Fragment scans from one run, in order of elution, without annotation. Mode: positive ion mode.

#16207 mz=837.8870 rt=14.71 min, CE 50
Mass = 110.072 228.427 125.450 290.921 136.549
I = 100 88 72 68 68

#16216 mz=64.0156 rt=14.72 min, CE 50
Mass = 44.306 59.768 48.842 49.698
I = 100 92 90 87

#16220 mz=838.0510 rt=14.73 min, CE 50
Mass = 94.491 311.330 329.925 231.510 102.058 110.602
I = 100 98 94 90 87 85

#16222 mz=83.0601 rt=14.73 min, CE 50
Mass = 42.034 83.060
I = 100 21

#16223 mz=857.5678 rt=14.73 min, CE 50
Mass = 705.898 538.450 445.158 505.846 652.112 533.783 507.877 412.693 579.276 542.239 592.102 806.154 477.301 586.406
I = 100 99 97 94 94 93 92 88 88 86 85 82 80 80

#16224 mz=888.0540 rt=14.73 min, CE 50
Mass = 110.072 129.102 120.081 519.315 101.072
I = 100 47 42 32 27

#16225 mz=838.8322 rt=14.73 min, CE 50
Mass = 110.071 120.081 327.913 175.842
I = 100 41 34 33

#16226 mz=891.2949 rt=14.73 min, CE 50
Mass = 767.440 654.358 768.446 554.287 867.494 484.287 467.188 524.249 637.323 400.161 820.484 807.413 866.506 621.350
I = 100 79 50 42 41 35 35 35 34 34 31 31 30 27

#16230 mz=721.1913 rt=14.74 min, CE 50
Mass = 654.365 626.826
I = 100 92

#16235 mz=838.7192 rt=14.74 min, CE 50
Mass = 110.071 129.102 120.080 713.965 371.868 291.358
I = 100 45 42 34 31 28

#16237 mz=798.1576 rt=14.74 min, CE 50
Mass = 798.334 1239.889 1889.714 1313.834
I = 100 54 50 49

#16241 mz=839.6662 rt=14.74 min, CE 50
Mass = 110.071 120.081 293.208 350.080 313.222 379.230 226.236 183.212
I = 100 33 19 19 19 18 18 18

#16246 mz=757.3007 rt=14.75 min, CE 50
Mass = 654.368
I = 100

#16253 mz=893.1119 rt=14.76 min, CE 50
Mass = 767.445 888.680 599.978
I = 100 78 71

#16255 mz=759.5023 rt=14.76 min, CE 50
Mass = 654.360 456.754 647.360 493.427 514.865 701.424 408.916 425.806 582.184
I = 100 91 90 86 83 76 72 72 71

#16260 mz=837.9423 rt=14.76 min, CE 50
Mass = 110.071 148.079 130.887 129.102 100.959 589.036 139.129 265.287
I = 100 47 45 45 42 42 37 37

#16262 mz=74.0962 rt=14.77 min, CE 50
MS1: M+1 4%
Mass = 74.096 46.065
I = 100 10

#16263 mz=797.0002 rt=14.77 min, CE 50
Mass = 654.361 767.444 553.312 750.441 637.340 749.452 538.229 467.189 412.222 655.375 494.275 576.292 593.318 497.217
I = 100 90 72 53 44 37 37 35 35 35 33 29 28 28

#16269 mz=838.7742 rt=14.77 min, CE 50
Mass = 110.071 120.081 129.102 227.777 703.161 111.022
I = 100 59 53 40 40 35

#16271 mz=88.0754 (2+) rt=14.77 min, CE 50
Mass = 88.075 70.065 43.018 139.149 115.459 43.054 55.256 52.728 86.500
I = 100 44 25 10 9 9 8 8 8

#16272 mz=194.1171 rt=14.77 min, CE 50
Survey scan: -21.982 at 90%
Mass = 135.044 194.117 58.065 107.049
I = 100 63 24 21

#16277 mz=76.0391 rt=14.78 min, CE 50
Mass = 76.039 62.603 47.097
I = 100 52 46

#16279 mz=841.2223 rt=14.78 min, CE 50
Mass = 654.356 767.436 553.306 772.425 655.358 467.185 773.430 749.426 400.164 768.446 772.923 445.208 813.420 820.476
I = 100 70 44 43 38 36 32 31 28 27 26 26 25 25

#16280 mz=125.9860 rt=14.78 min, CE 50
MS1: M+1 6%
Mass = 84.960 108.045 50.449 77.376 96.649
I = 100 95 89 77 74

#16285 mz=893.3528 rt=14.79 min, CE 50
Mass = 772.422 400.171
I = 100 96

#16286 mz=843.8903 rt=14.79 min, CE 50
Mass = 761.405 807.433 655.350 491.409
I = 100 94 92 67

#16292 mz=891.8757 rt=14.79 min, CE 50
Mass = 654.358
I = 100

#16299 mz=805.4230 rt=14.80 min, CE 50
Mass = 110.071 86.096 120.080 129.102
I = 100 35 24 20

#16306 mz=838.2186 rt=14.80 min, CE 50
Mass = 110.071 191.082 746.277 99.888
I = 100 39 37 33

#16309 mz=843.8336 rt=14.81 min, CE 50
Mass = 654.353 767.446 419.609 532.836
I = 100 87 56 55

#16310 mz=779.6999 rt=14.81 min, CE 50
Mass = 1137.614 3595.292 1523.592 1568.732
I = 100 88 75 75

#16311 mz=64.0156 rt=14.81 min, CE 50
Mass = 48.414 51.339
I = 100 93

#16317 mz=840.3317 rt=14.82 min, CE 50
Mass = 753.899 467.619
I = 100 85

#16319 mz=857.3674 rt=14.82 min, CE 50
Mass = 853.237 853.028
I = 100 47

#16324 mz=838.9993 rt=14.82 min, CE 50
Mass = 110.071 129.103 120.080 397.818 722.189
I = 100 38 27 26 25

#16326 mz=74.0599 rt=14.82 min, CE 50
Mass = 46.065 74.060
I = 100 8

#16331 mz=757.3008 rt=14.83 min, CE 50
Mass = 654.361 555.184
I = 100 81

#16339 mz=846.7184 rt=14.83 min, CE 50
Mass = 5858.780 3707.795
I = 100 93

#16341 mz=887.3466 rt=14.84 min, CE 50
Mass = 110.071 120.081 808.449 343.201 198.840 738.098
I = 100 46 42 37 35 35

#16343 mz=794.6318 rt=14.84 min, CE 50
Mass = 110.071 84.081 727.061 442.388 418.897 96.980
I = 100 90 78 71 68 67

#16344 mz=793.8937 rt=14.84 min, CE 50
Mass = 110.071 111.089 119.009 154.026 149.817
I = 100 89 87 85 78

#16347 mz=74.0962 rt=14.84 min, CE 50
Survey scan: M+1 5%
Mass = 74.096 46.065
I = 100 10

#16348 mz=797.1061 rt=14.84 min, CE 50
Mass = 767.442 654.362 553.313 637.342 768.445 538.225 772.428 467.192 595.333 636.853 656.370 791.415 742.399 688.390
I = 100 73 69 40 40 39 38 38 33 32 31 29 29 29

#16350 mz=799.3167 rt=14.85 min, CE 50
Mass = 512.609
I = 100

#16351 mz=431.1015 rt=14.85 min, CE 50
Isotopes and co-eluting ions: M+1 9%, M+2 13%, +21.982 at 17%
Mass = 177.033 130.050 84.044 231.043 126.034 85.040 81.929 52.939
I = 100 66 55 54 52 41 35 31

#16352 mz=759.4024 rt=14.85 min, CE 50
Mass = 756.369 465.570
I = 100 91

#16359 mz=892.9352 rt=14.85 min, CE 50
Mass = 767.449 790.402 526.283
I = 100 71 58

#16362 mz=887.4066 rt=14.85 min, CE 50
Mass = 110.072 789.400 120.081 657.644 410.467
I = 100 41 41 38 37

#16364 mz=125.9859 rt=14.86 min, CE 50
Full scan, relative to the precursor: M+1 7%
Mass = 108.044 84.960 117.615 50.341 73.588
I = 100 99 42 42 40

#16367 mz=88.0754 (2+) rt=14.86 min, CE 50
Mass = 88.075 70.065 43.018 64.230 40.567 51.582
I = 100 64 34 9 9 8

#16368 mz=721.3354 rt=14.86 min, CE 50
Mass = 2441.773 721.380
I = 100 100

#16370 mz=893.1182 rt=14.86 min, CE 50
Mass = 767.443 553.306
I = 100 81

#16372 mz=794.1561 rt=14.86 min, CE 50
Mass = 110.071 95.106 415.734 94.007
I = 100 61 60 59

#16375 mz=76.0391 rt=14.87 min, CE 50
Mass = 76.039 41.741 74.487 60.305
I = 100 56 49 48

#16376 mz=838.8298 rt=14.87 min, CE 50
Mass = 110.071 120.081 129.103 227.985 430.260 355.309
I = 100 44 33 25 23 22

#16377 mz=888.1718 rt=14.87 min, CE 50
Mass = 110.071 302.229 120.081 163.065 310.103 152.088
I = 100 35 33 32 30 29

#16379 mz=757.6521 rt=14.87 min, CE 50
Mass = 752.952 684.853 654.346
I = 100 95 92

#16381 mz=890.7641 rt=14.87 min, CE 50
Mass = 767.443 654.360 866.510 772.425 553.309 467.188 656.367 655.363 693.389 768.442 749.440 538.226 813.418 637.333
I = 100 95 50 43 39 36 34 33 33 29 28 27 25 25

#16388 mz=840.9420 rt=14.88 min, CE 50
Mass = 767.436 654.360 820.483 553.309 527.800 791.414 749.444 467.188 524.249 768.436 466.281 400.160 627.326 839.427
I = 100 93 40 35 34 32 31 30 26 25 23 23 23 21

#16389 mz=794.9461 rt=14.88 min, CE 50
Mass = 110.071 84.081 180.701 395.512 96.498 164.264 231.641 105.068
I = 100 94 65 64 64 60 56 55

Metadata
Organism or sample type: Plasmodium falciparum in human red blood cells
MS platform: Thermo Orbitrap Exploris 240
Run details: time: 8 h; health: infected; treatment: vehicle (DMSO); strain: PfD7-GFP; material: red blood cells; chromatography: HILIC; Atlantis Premier BEH Z-HILIC (100 x 2.1mm, 1.7um)
Study: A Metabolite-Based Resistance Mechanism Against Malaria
